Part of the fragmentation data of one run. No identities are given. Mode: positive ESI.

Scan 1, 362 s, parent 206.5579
strong (>30%): 105.0342 160.9920 179.0022 197.0125
medium (5-30%): 77.0385 95.0502 106.0385 147.9831 165.9929 179.9713 184.0029

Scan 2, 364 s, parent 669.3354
strong (>30%): 373.2283 391.2386
medium (5-30%): 337.1052 355.2173 374.2320 392.2430 669.3334
weak (<5%): 337.2071 353.0815 356.2216

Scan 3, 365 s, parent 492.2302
strong (>30%): 105.0341 149.0605 334.0971 475.1095
medium (5-30%): 106.0373 150.0643 160.9917 179.0027 197.0128 215.0241 249.0443 267.0550 285.0647 335.1013 345.0667 371.0813 389.0929 476.1125
weak (<5%): 273.0786 337.1072 372.0853 477.1160

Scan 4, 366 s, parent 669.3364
strong (>30%): 373.2277 391.2372
medium (5-30%): 149.0612 337.1068 338.1122 353.0793 353.1194 353.1622 353.1985 355.1803 355.2195 357.1605 371.2111 374.2328 375.2294 392.2443 399.0814 669.3362
weak (<5%): 109.0648 351.2110 356.2261 667.3079

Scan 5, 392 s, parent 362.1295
strong (>30%): 105.0341 163.0760
medium (5-30%): 106.0374 160.9922 164.0798 179.0025 197.0127 215.0237

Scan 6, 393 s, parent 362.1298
strong (>30%): 105.0343 163.0759
medium (5-30%): 106.0371 164.0792 197.0136 215.0234
weak (<5%): 160.9906 179.0025

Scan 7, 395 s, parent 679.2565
strong (>30%): 337.1065 365.1379
medium (5-30%): 338.1110 366.1400
weak (<5%): 137.0584

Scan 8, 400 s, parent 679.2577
strong (>30%): 337.1071 337.2075 365.1385
medium (5-30%): 163.0755 319.1962 338.1097 338.2109 355.2193 366.1412 373.2298
weak (<5%): 335.2204 339.1396 356.2175 661.3381

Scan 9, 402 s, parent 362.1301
strong (>30%): 105.0344 163.0764
medium (5-30%): 106.0375 160.9919 164.0794 179.0025 197.0129 215.0240

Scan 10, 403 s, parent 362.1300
strong (>30%): 105.0344 163.0762
medium (5-30%): 106.0381 160.9916 164.0796 179.0028 197.0132 215.0240

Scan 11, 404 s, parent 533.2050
strong (>30%): 105.0344 163.0764 362.1301 399.1149 503.1418
medium (5-30%): 106.0380 149.0608 160.9918 164.0798 179.0032 197.0139 215.0240 301.1109 319.0524 381.1046 400.1182 504.1456 505.1466 521.1517 522.1548
weak (<5%): 363.1330 382.1074

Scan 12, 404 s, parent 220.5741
strong (>30%): 105.0346 160.9925 179.0026 197.0132 215.0249
medium (5-30%): 77.0401 81.0350 95.0498 106.0386 117.0021 147.9862 165.9958 184.0053 202.0157 216.0268
weak (<5%): 163.0756

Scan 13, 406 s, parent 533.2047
strong (>30%): 105.0344 163.0763 362.1298 399.1147 503.1420 521.1522
medium (5-30%): 106.0378 160.9920 164.0797 179.0027 197.0133 215.0245 301.1107 319.0511 363.1324 381.1043 382.1074 400.1178 504.1447 522.1547
weak (<5%): 261.0788 505.1477

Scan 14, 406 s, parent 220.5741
strong (>30%): 105.0341 160.9917 179.0027 197.0131 215.0238
medium (5-30%): 77.0392 81.0348 106.0385 147.9817 165.9952 184.0064
weak (<5%): 95.0497 117.0019 161.9913 163.0771 202.0159 217.0251

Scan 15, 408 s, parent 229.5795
strong (>30%): 105.0342 160.9908 179.0025 197.0139 215.0231
medium (5-30%): 77.0400 79.0540 106.0377 117.0023 123.0828 147.9850 165.9946 180.0071 184.0054 202.0152 216.0302
weak (<5%): 198.0163 199.0199

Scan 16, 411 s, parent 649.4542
strong (>30%): 649.4542
medium (5-30%): 365.1385
weak (<5%): 123.0422 163.0785 181.0845 237.1144 305.1367 307.1519 307.1890 309.1350 309.1706 311.1497 319.2015 321.2443 334.1722 335.1672 337.1075 337.1640 337.2071 366.1400 647.3339 647.4406

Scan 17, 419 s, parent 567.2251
strong (>30%): 567.2239
medium (5-30%): 347.1127 348.1166 445.1870
weak (<5%): 149.0607 233.0796 446.1908 564.4147

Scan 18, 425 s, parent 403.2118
strong (>30%): 403.2119
medium (5-30%): 105.0347 163.0758 401.2422
weak (<5%): 107.0865 123.0427 123.0829 137.0564 139.0528 157.0153 164.0774 171.0323 175.0314 215.0261 233.0723 251.0856 261.1723 277.0956 372.2206 372.7199 375.2383 400.3142

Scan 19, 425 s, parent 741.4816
strong (>30%): 741.4814
weak (<5%): 133.0870 177.1145 181.0845 209.0786 737.5035 738.5151 739.5120

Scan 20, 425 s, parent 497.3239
strong (>30%): 497.3232
medium (5-30%): 89.0609 133.0863 494.3156 494.8137
weak (<5%): 85.1023 87.0453 102.0697 123.0430 163.0729 177.1114 181.0831 189.0455 207.0549 221.1378 223.0967 267.1238 321.1271 419.2258 472.8032 495.2512 495.3185

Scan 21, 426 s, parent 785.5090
strong (>30%): 785.5085
medium (5-30%): 782.5372
weak (<5%): 89.0610 99.1169 123.0431 123.0820 133.0875 137.0603 151.0714 165.0899 177.1116 184.0740 197.0768 234.1909 253.1045 277.2156 371.2092 423.1824 773.5660 781.5429 783.4091 783.5433

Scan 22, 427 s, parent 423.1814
strong (>30%): 301.1431 423.1807
weak (<5%): 89.0615 105.0340 163.0746 179.1061 302.1467 353.2029 371.2118 421.2747

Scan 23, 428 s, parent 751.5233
strong (>30%): 751.5239

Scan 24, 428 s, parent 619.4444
strong (>30%): 619.4442
medium (5-30%): 540.0110
weak (<5%): 289.9457 291.9382 311.9495 331.9575 351.9641 393.9740 395.9673 413.9799 415.9760 455.9917 457.9875 475.9974 477.9919 541.0139 558.0214 617.4280

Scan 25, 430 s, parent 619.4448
strong (>30%): 619.4446
medium (5-30%): 540.0105
weak (<5%): 331.9581 351.9626 393.9749 413.9830 415.9757 455.9919 475.9971 477.9943 558.0206

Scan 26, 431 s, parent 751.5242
strong (>30%): 751.5244

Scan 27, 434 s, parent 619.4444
strong (>30%): 619.4443
weak (<5%): 393.9735 455.9905 475.9977 477.9933 540.0089 558.0200

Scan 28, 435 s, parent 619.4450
strong (>30%): 619.4445
weak (<5%): 393.9729 455.9904 475.9977 477.9943 540.0110 558.0229

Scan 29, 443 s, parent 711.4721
strong (>30%): 711.4719
medium (5-30%): 708.5018 709.5040
weak (<5%): 355.2845 707.4980

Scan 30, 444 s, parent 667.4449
strong (>30%): 667.4453
medium (5-30%): 664.4747 665.4773
weak (<5%): 355.2850 663.4721

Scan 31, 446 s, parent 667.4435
strong (>30%): 664.4742 667.4450
medium (5-30%): 665.4772
weak (<5%): 123.0428 133.0865 337.1090 355.2841 663.4741 665.3923

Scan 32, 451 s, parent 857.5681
strong (>30%): 857.5677
weak (<5%): 233.1913 277.2191 278.2252 853.5923 854.6009

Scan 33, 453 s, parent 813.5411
strong (>30%): 813.5406
weak (<5%): 184.0742 234.1961 277.2178 809.5673 810.5722 811.5784

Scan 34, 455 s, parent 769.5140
strong (>30%): 769.5148
weak (<5%): 765.5444 766.5457 767.5407

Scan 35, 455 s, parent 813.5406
strong (>30%): 813.5423
weak (<5%): 123.0436 137.0592 184.0752 185.0742 223.0977 255.1221 277.2199 369.1883 437.2049 809.5698 810.5727 811.4304 811.4561 811.5645

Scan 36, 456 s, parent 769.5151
strong (>30%): 769.5146
weak (<5%): 766.5453 767.5534

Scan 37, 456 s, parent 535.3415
strong (>30%): 535.3394
medium (5-30%): 121.0659 407.2081 451.2340 532.3294
weak (<5%): 89.0612 123.0425 133.0885 147.0823 149.0960 165.0915 233.1915 255.1248 277.2184 363.1816 408.2140 452.2426 495.2593 532.3914 532.8319 533.3408 533.3960

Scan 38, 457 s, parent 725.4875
strong (>30%): 725.4882
weak (<5%): 722.5178 723.5188

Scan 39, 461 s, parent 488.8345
strong (>30%): 121.0662 123.0426 209.0794 233.1939 363.1817 407.2063 451.2342 459.2917
medium (5-30%): 93.0698 151.0752 163.0770 197.0814 209.1174 213.1118 218.1208 255.1605 277.2192 364.1855 408.2181 452.2388 486.3513 487.3079

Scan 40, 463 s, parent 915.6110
strong (>30%): 915.6102
weak (<5%): 233.1934 277.2169 278.2213 912.6604

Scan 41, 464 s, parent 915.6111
strong (>30%): 915.6102
weak (<5%): 123.0816 209.0823 233.1898 277.2186 278.2187 912.6685 913.6530

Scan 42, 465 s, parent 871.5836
strong (>30%): 871.5834
weak (<5%): 123.0439 233.1909 277.2173 278.2209

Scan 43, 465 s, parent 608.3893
strong (>30%): 608.3876
medium (5-30%): 605.3792
weak (<5%): 121.0656 123.0401 163.0760 179.0711 197.0804 209.0809 211.0952 249.1084 255.1213 293.1423 295.1550 363.1831 365.1411 407.2089 408.2117 451.2332 495.2576 605.4610 605.8836 606.3773

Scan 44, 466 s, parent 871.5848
strong (>30%): 871.5843
weak (<5%): 233.1918 277.2169

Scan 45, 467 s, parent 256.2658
strong (>30%): 256.2648
medium (5-30%): 88.0774 102.0927 123.0805 137.0960 175.0270 213.0388
weak (<5%): 83.0881 97.0649 123.1182

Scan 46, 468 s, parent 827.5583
strong (>30%): 827.5571
weak (<5%): 278.2221

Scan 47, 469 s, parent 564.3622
strong (>30%): 564.3618
medium (5-30%): 407.2077 451.2353 561.3536
weak (<5%): 121.0662 123.0412 147.0828 165.0932 209.0782 233.1923 235.1315 277.2177 337.1122 363.1803 408.2108 452.2415 495.2587 496.2651 539.2889 561.4306 561.8539 562.3529

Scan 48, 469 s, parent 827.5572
strong (>30%): 827.5577
weak (<5%): 123.0426 277.2174

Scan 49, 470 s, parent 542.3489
strong (>30%): 542.3480
medium (5-30%): 121.0663
weak (<5%): 97.0650 123.0423 147.0815 159.1206 165.0924 195.0989 209.0798 233.1913 277.2193 363.1810 407.2097 408.2107 451.2357 495.2603 496.2632 539.2914 539.3389 539.8442 540.2765 540.3436

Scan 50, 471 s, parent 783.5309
strong (>30%): 783.5309
weak (<5%): 123.0418 137.0580 181.0848 184.0749 277.2168 780.5605 781.4778

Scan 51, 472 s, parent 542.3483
strong (>30%): 542.3475
medium (5-30%): 121.0655 451.2317 539.3389
weak (<5%): 123.0438 123.0789 137.0592 139.0749 165.0900 181.0827 195.0996 221.1185 233.1931 237.1128 295.1545 407.2079 408.2106 452.2374 495.2642 539.2793 539.8401 540.3412

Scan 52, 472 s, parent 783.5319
strong (>30%): 783.5323
weak (<5%): 123.0427 133.0873 137.0583 163.0750 165.0913 175.0281 179.0680 181.0854 184.0735 197.0804 223.0945 229.0381 237.1467 278.2230 293.1378 325.1638 341.1577 721.4656 780.4608 780.5471 781.4844

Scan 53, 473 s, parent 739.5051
strong (>30%): 739.5049
weak (<5%): 123.0431 179.0704 181.0845 209.0805 221.1154 736.5257

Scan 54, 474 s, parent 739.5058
strong (>30%): 739.5035
weak (<5%): 123.0427 137.0578 195.1008 197.0781 209.0815 235.1326 277.2167 283.1187 736.5305 737.4930

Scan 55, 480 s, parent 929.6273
strong (>30%): 929.6261
weak (<5%): 97.0634 123.0437 123.1169 137.0556 165.0944 181.0821 191.1081 195.1003 197.0806 209.0833 233.1991 235.1355 251.1333 253.1046 265.1058 277.2183 278.2223 325.1628 471.2286 926.5267 927.6102

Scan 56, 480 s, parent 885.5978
strong (>30%): 885.5997
weak (<5%): 123.0432 165.0898 223.0935 233.1911 234.1952 277.2183

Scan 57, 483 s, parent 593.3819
strong (>30%): 593.3800
medium (5-30%): 99.0457 123.0416 123.0799 139.0732 165.0905 181.0835 197.0809 207.1003 209.0786 221.1153 237.1116 293.1349 309.1694 335.1856 337.1085 407.2056 411.3673 412.3690 451.2316 590.4323 591.3886

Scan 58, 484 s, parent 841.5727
strong (>30%): 841.5723
weak (<5%): 123.0434 137.0561 181.0860 183.0643 193.0856 195.0988 197.0818 209.0819 209.1150 237.1094 253.1367 277.2203 278.2202 293.1397 295.1534 311.1476 415.1968 425.2954 457.2131 481.2001 839.4830

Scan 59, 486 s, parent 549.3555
strong (>30%): 549.3551
weak (<5%): 119.0872 121.0653 123.0413 123.0813 137.0585 165.0921 191.0655 193.0832 197.0760 207.0617 209.0782 211.0944 363.1805 407.2045 451.2384 495.2614 539.2852 546.3466 546.4106 547.2811 547.3630

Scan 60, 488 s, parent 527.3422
strong (>30%): 527.3407
medium (5-30%): 123.0419 181.0848 195.0991 209.0801 407.2062 451.2310 495.2626
weak (<5%): 93.0715 95.0869 121.0665 139.0754 179.1069 207.1041 221.1159 233.1903 235.1313 253.1064 277.2238 283.1215 363.1868 525.3805

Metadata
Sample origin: Homo sapiens
Mass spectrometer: maXis
Material: milk feed
Clinical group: preterm infant
Method: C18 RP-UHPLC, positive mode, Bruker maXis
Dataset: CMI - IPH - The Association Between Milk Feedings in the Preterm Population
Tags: human, preterm infant, breastmilk, fecal, IPH
